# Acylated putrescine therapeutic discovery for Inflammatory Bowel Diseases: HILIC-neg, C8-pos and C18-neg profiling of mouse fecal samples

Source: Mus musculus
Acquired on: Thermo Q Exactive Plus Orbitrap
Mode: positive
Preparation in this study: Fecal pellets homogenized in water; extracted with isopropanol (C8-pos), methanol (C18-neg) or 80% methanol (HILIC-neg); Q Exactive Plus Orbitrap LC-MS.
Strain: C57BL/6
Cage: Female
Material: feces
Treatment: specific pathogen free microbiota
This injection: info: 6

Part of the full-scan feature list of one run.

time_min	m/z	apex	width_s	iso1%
0.50	236.071	7.5e6	14	-
0.57	268.176	7.4e6	2	13
0.58	265.111	5.6e6	2	13
0.58	346.089	3.0e6	2	14
0.59	222.019	8.5e6	1	5
0.59	321.058	2.1e6	2	13
0.59	260.110	1.9e6	3	8
0.60	330.116	3.0e6	3	12
0.60	260.053	2.8e6	5	9
0.60	243.134	2.8e6	5	12
0.60	305.084	2.2e6	5	11
0.61	244.079	5.5e6	5	-
0.61	356.218	2.2e6	6	18
0.61	227.139	9.4e6	5	12
0.61	311.121	3.4e6	5	-
0.61	264.144	2.2e6	5	12
0.61	267.134	2.0e6	5	16
0.62	434.189	3.3e6	5	20
0.62	398.229	2.1e6	5	21
0.62	308.197	5.0e6	7	17
0.63	271.122	4.2e6	4	14
0.69	257.100	2.2e6	6	-
0.69	359.164	2.1e6	4	24
0.69	324.192	2.0e6	4	-
0.69	473.200	5.0e6	3	23
0.69	229.155	2.7e6	4	13
0.70	684.345	7.0e6	3	33
0.70	556.297	3.8e6	3	29
0.70	323.170	3.6e6	3	15
0.70	613.283	2.6e6	3	32
0.70	675.339	2.6e6	3	58
0.70	689.300	2.1e6	3	29
0.70	591.319	2.0e6	3	37
0.70	468.245	1.1e7	3	24
0.70	459.239	4.5e6	3	53
0.70	567.289	4.4e6	3	58
0.70	593.334	3.0e6	3	34
0.70	503.266	2.4e6	3	51
0.72	433.207	1.9e6	4	-
0.72	882.434	2.0e6	3	49
0.73	450.234	2.6e7	4	21
0.73	666.334	8.8e6	3	33
0.73	455.189	5.7e6	3	24
2.75	236.071	9.5e6	172	-
3.10	468.244	1.6e7	3	22
3.10	473.199	6.6e6	3	23
3.13	541.266	3.2e6	4	31
3.15	556.297	4.4e6	3	28
3.25	593.333	2.3e6	3	37
3.30	491.260	5.0e6	3	25
3.30	450.233	1.2e8	3	22
3.30	455.188	1.1e7	3	22
3.30	433.206	6.4e6	3	23
3.34	596.291	3.0e6	3	29
3.34	640.317	2.0e6	3	36
3.36	684.344	1.4e7	3	33
3.36	689.299	2.6e6	3	35
3.38	772.396	2.6e6	3	40
3.43	585.292	3.3e6	6	38
3.44	613.282	7.1e6	3	29
3.45	398.275	5.4e6	4	18
3.47	489.307	5.1e6	3	31
3.47	511.289	2.3e6	3	28
3.48	412.236	2.5e6	7	19
3.49	533.326	4.3e6	3	35
3.49	516.299	3.1e6	3	30
3.49	480.278	2.5e6	3	31
3.49	812.391	2.5e6	3	41
3.50	481.252	2.8e6	3	50
3.50	459.239	1.5e7	3	48
3.50	450.725	2.7e6	3	53
3.50	900.443	2.4e6	3	45
3.51	226.180	9.1e6	8	14
3.51	503.265	6.5e6	3	51
3.54	666.333	5.4e7	3	35
3.54	671.288	2.7e6	3	33
3.58	545.276	3.6e6	3	57
3.59	523.263	4.1e6	3	57
3.59	589.302	3.4e6	3	62
3.60	567.289	1.9e7	2	58
3.60	611.315	6.6e6	3	63
3.61	456.317	1.1e7	4	23
3.61	506.279	2.0e6	3	28
3.62	226.180	2.1e7	3	15
3.62	266.173	9.5e6	3	13
3.62	244.191	5.4e6	3	14
3.65	228.196	2.4e7	3	15
3.65	282.204	1.4e7	3	15
3.65	250.178	2.6e6	3	14
3.65	653.326	2.8e6	3	69
3.65	697.351	2.7e6	3	70
3.66	244.227	6.3e6	3	14
3.66	675.339	1.3e7	3	70
3.66	276.196	5.2e6	3	19
3.66	631.312	3.4e6	3	66
3.67	490.291	4.2e6	3	31
3.67	719.365	4.0e6	3	68
3.67	882.433	1.4e7	2	47
3.67	450.233	7.0e6	2	41
3.69	466.317	2.1e6	3	28
3.69	327.008	6.9e6	6	10
3.69	331.002	2.1e6	6	-
3.71	528.270	4.7e6	3	87
3.72	783.388	4.8e6	3	72
3.72	557.621	2.9e6	3	86
3.72	739.362	2.0e6	3	71
3.73	514.359	1.5e7	3	26
3.73	361.285	4.9e6	3	22
3.74	379.295	9.7e6	3	25
3.74	258.206	4.6e6	4	17
3.76	558.283	1.7e7	2	51
3.76	615.316	7.1e6	3	35
3.76	591.318	6.1e6	3	37
3.76	600.303	5.7e6	3	96
3.76	629.654	2.6e6	3	105
3.76	593.333	1.8e7	4	40
3.77	595.349	1.6e7	5	36
3.77	617.331	8.7e6	5	43
3.79	672.336	4.3e6	3	94
3.80	296.219	3.2e6	4	19
3.80	242.211	2.0e6	4	17
3.81	229.199	2.5e6	3	-
3.81	258.206	5.1e6	3	16
3.81	666.333	7.9e6	3	70
3.82	274.274	8.4e6	3	17
3.83	407.279	3.2e6	5	25
3.83	572.401	1.4e7	3	31
3.83	389.268	2.6e6	7	27
3.83	837.549	2.2e6	4	-
3.85	256.263	1.9e7	3	17
3.85	424.306	5.1e6	6	32
3.85	409.295	2.9e6	3	27
3.85	373.274	9.9e7	3	26
3.85	355.263	4.4e7	3	27
3.85	839.564	4.1e7	3	54
3.85	431.277	2.3e7	6	26
3.85	817.582	1.9e7	2	54
3.85	230.248	7.1e6	5	16
3.85	337.252	2.9e6	3	28
3.85	381.311	2.6e6	5	28
3.85	426.321	1.8e8	4	27
3.85	391.284	6.0e7	3	27
3.85	408.311	2.4e6	6	27
3.86	277.180	2.3e6	4	18
3.86	221.117	3.1e6	3	19
3.87	774.383	2.9e6	3	93
3.87	494.348	2.7e6	3	28
3.87	288.289	3.6e7	6	18
3.88	228.196	1.7e7	3	-
3.88	242.211	2.4e6	3	15
3.89	296.219	3.2e6	5	17
3.90	279.232	5.0e6	5	21
3.90	337.235	2.1e6	3	21
3.91	272.258	7.9e7	3	17
3.91	543.509	3.8e6	2	34
3.92	244.263	2.6e6	8	18
3.93	630.442	1.0e7	4	35
3.93	456.332	3.4e6	3	29
3.93	304.284	7.5e6	6	19
3.95	304.299	2.9e6	3	23
3.96	447.914	2.3e7	3	10
3.96	452.870	1.4e7	4	12
3.96	430.888	9.6e7	3	10
3.96	428.891	5.0e7	3	10
3.96	434.882	3.2e7	3	11
3.96	445.917	1.2e7	3	9
3.96	451.908	7.7e6	3	11
3.96	456.864	5.0e6	4	10
3.96	461.930	4.2e6	4	12
3.96	459.933	2.1e6	4	12
3.97	450.873	7.5e6	4	12
3.97	442.352	2.7e6	3	30
3.99	410.326	7.1e6	4	25
3.99	343.295	4.6e6	6	22
4.01	688.484	7.0e6	4	38
4.01	335.219	3.0e6	4	20
4.02	277.180	2.6e6	4	20
4.03	357.279	1.5e7	7	25
4.03	299.162	2.2e6	3	19
4.03	302.305	1.9e7	6	20
4.06	279.159	1.4e7	5	18
4.06	242.284	2.4e6	3	18
4.06	301.141	2.4e6	6	-
4.06	284.222	2.3e6	6	17
4.08	284.295	7.4e6	3	20
4.08	426.321	1.4e7	3	26
4.08	258.279	1.1e7	6	17
4.08	328.321	4.7e6	7	22
4.08	375.289	3.8e6	3	25
4.08	415.282	2.8e6	7	27
4.10	316.321	1.4e7	9	21
4.11	746.526	4.0e6	4	38
4.16	267.172	2.3e6	5	14
4.18	300.290	5.6e7	3	20
4.18	236.071	9.0e6	27	11
4.19	332.331	2.9e6	3	25
4.19	408.311	5.8e6	3	27
4.20	332.316	3.1e6	6	22
4.20	411.301	2.3e6	5	-
4.21	284.222	7.0e6	3	17
4.22	317.209	3.6e6	5	20
4.23	277.216	7.4e6	6	20
4.23	295.227	1.3e7	4	20
4.23	318.300	3.2e6	3	19
4.24	297.204	6.5e6	3	17
4.24	257.211	2.0e6	3	16
4.25	399.251	8.9e6	5	20
4.25	354.336	2.1e6	9	25
4.27	322.272	4.4e6	4	18
4.27	282.279	3.9e6	3	20
4.28	330.210	3.0e6	6	18
4.31	258.243	2.5e7	3	16
4.31	280.225	8.3e6	3	17
4.33	355.284	2.0e6	7	23
4.33	279.232	1.0e7	6	21
4.33	395.277	5.0e6	6	23
4.34	330.336	6.1e7	7	23
4.34	440.322	2.4e6	6	45
4.34	270.243	2.2e6	4	15
4.34	284.331	2.0e6	3	20
4.34	255.232	3.6e6	5	19
4.34	319.224	2.7e6	13	-
4.34	237.221	2.0e6	5	-
4.39	270.315	9.7e6	3	19
4.39	286.238	7.1e6	5	-
4.39	302.305	7.7e6	4	19
4.39	324.288	2.4e6	4	22
4.42	312.326	2.1e6	4	21
4.43	256.300	5.1e6	3	19
4.45	357.279	8.2e7	3	28
4.45	785.592	3.5e7	3	55
4.45	807.574	2.4e7	3	53
4.45	415.281	1.4e7	5	25
4.45	424.342	4.8e6	5	27
4.45	339.268	3.8e6	3	28
4.46	410.326	1.3e8	4	26
4.46	375.289	9.9e6	3	25
4.46	370.331	2.4e6	4	26
4.46	297.242	5.8e6	4	20
4.47	263.237	3.4e6	6	23
4.48	281.247	1.2e7	5	20
4.49	299.258	4.4e6	7	22
4.49	286.310	1.5e7	9	20
4.49	356.352	1.2e7	8	25
4.49	321.240	6.7e6	3	21
4.51	270.243	4.8e6	3	16
4.52	546.400	9.6e6	8	33
4.53	502.374	1.6e7	7	30
4.53	326.269	2.7e6	6	-
4.53	371.299	2.6e6	6	-
4.54	458.348	1.8e7	7	27
4.54	414.321	1.6e7	7	25
4.54	397.295	2.5e6	7	27
4.54	370.295	1.1e7	6	-
4.54	344.225	2.5e6	6	18
4.56	313.274	4.2e6	5	20
4.58	590.426	4.5e6	8	-
4.58	634.453	2.2e6	8	38
4.59	328.321	2.2e7	4	22
4.59	236.071	1.0e7	10	-
4.60	497.360	2.2e6	3	-
4.65	312.253	2.5e6	3	21
4.67	538.317	2.7e6	7	35
4.67	375.250	8.0e6	4	23
4.67	467.313	5.4e6	7	31
4.67	427.321	2.1e6	4	-
4.68	353.268	5.9e6	4	25
4.69	303.253	4.6e7	3	19
4.69	285.242	3.6e7	3	18
4.69	627.480	1.1e7	3	39
4.69	320.279	7.2e6	3	18
4.70	325.235	6.8e7	5	18
4.70	346.276	1.9e6	4	19
4.71	520.340	5.8e6	3	30
4.71	283.263	2.9e7	4	19
4.71	323.255	9.0e6	4	20
4.71	265.252	8.4e6	3	18
4.72	318.300	4.1e6	4	22
4.76	502.316	5.7e7	4	32
4.77	485.290	3.1e7	4	32
4.77	516.332	7.0e6	4	33
4.77	543.343	6.4e6	4	34
4.77	507.271	4.1e6	3	30
4.77	528.312	2.0e6	4	32
4.78	424.363	5.7e6	7	25
4.78	380.337	3.5e6	6	22
4.78	512.416	3.3e6	7	29
4.78	468.389	5.2e6	7	26
4.80	286.274	1.5e7	4	18
4.80	358.368	1.0e7	4	25
4.80	308.256	6.1e6	4	18
4.84	298.274	2.0e6	4	19
4.87	352.321	8.9e6	5	24
4.87	374.303	4.2e6	5	23
4.88	496.340	2.0e7	4	27
4.88	236.071	9.6e6	13	-
4.88	324.290	1.4e7	4	22
4.88	346.272	6.4e6	4	22
4.94	314.269	2.0e6	6	19
4.96	339.250	4.1e6	5	23
4.96	317.269	4.3e6	3	22
4.96	299.258	2.6e6	4	21
4.97	420.332	5.2e6	5	28
4.97	377.266	1.2e8	5	23
4.97	372.311	3.3e7	3	23
4.97	263.237	3.3e7	3	20
4.97	245.226	9.3e6	3	19
4.97	386.326	6.8e6	4	24
4.97	739.529	4.4e6	3	44
4.97	393.240	3.6e6	7	-
4.98	355.284	9.1e7	3	22
4.98	337.274	3.1e7	3	24
4.98	336.326	4.4e6	7	23
4.98	398.307	3.6e6	4	26
4.98	734.574	2.5e6	3	51
4.98	412.322	2.0e6	5	30
4.99	438.379	2.2e6	12	31
5.04	300.289	2.4e6	5	20
5.06	522.356	8.2e6	4	29
5.07	298.274	6.8e6	3	19
5.08	296.258	1.1e7	5	20
5.08	301.214	3.5e6	3	20
5.09	256.263	5.0e7	5	18
5.09	278.245	6.0e6	5	17
5.10	279.232	3.3e6	4	20
5.12	236.071	7.7e6	10	-
5.15	510.355	5.1e7	5	27
5.15	532.337	4.4e6	3	25
5.15	471.344	3.9e6	4	31
5.17	566.349	3.1e6	4	31
5.18	407.315	2.0e6	4	26
5.19	480.344	2.2e6	3	31
5.20	362.326	8.2e6	11	-
5.20	388.322	4.1e6	3	25
5.20	727.600	2.0e6	4	-
5.20	374.307	7.8e6	12	25
5.21	415.237	2.8e6	10	-
5.22	331.301	4.2e6	2	-
5.23	686.574	3.8e7	8	43
5.23	685.577	9.1e6	8	-
5.23	326.306	3.6e6	5	-
5.23	438.297	2.9e6	3	30
5.23	331.268	1.3e7	5	-
5.23	713.510	5.6e6	6	43
5.24	353.266	3.5e8	7	21
5.24	683.543	1.3e8	7	41
5.24	691.528	2.8e7	5	46
5.24	240.240	1.5e7	5	-
5.24	746.517	2.9e6	7	-
5.24	681.537	2.9e6	3	-
5.24	443.315	2.4e6	6	-
5.25	336.325	2.3e6	5	-
5.25	221.226	1.2e7	4	18
5.25	515.396	1.0e7	3	66
5.26	331.284	2.3e9	5	21
5.26	313.273	1.3e9	5	21
5.26	348.310	6.2e8	5	21
5.26	239.237	8.6e7	5	-
5.26	257.247	3.6e7	5	18
5.26	271.263	9.5e6	5	20
5.26	369.240	6.8e6	8	-
5.26	680.534	5.8e6	3	92
5.26	690.532	6.8e6	5	-
5.26	745.513	5.1e6	7	-
5.26	354.337	3.7e6	5	-
5.26	654.332	3.1e6	4	43
5.26	241.243	2.3e6	2	-
5.30	363.329	2.3e6	5	-
5.30	373.311	2.1e6	8	-
5.33	709.560	7.2e6	3	41
5.33	712.590	5.1e6	3	39
5.34	374.326	9.0e6	4	-
5.35	357.300	6.0e7	4	23
5.35	339.289	2.1e7	4	24
5.35	265.252	8.8e6	4	22
5.35	375.330	2.0e6	4	16
5.36	346.274	1.1e7	4	24
5.37	314.305	1.1e7	4	21
5.37	379.282	2.7e7	7	22
5.37	717.545	6.2e6	4	42
5.38	336.287	2.0e6	3	22
5.39	351.229	2.1e6	4	23
5.39	379.263	4.7e6	4	20
5.40	322.274	9.3e6	4	23
5.40	599.435	9.1e6	4	38
5.40	319.194	3.6e6	6	21
5.40	943.715	3.0e6	3	57
5.40	393.278	2.1e6	3	20
5.40	445.367	2.0e6	5	33
5.41	298.274	1.8e7	4	18
5.41	303.229	1.1e7	3	19
5.41	325.211	9.1e6	5	20
5.41	327.229	5.0e6	3	22
5.41	605.452	3.2e6	5	39
5.41	485.360	2.3e6	4	34
5.42	621.416	3.4e6	6	-
5.43	363.253	1.3e7	7	25
5.43	546.353	5.2e6	5	31
5.44	326.305	2.0e6	4	21
5.45	524.371	2.5e7	4	29
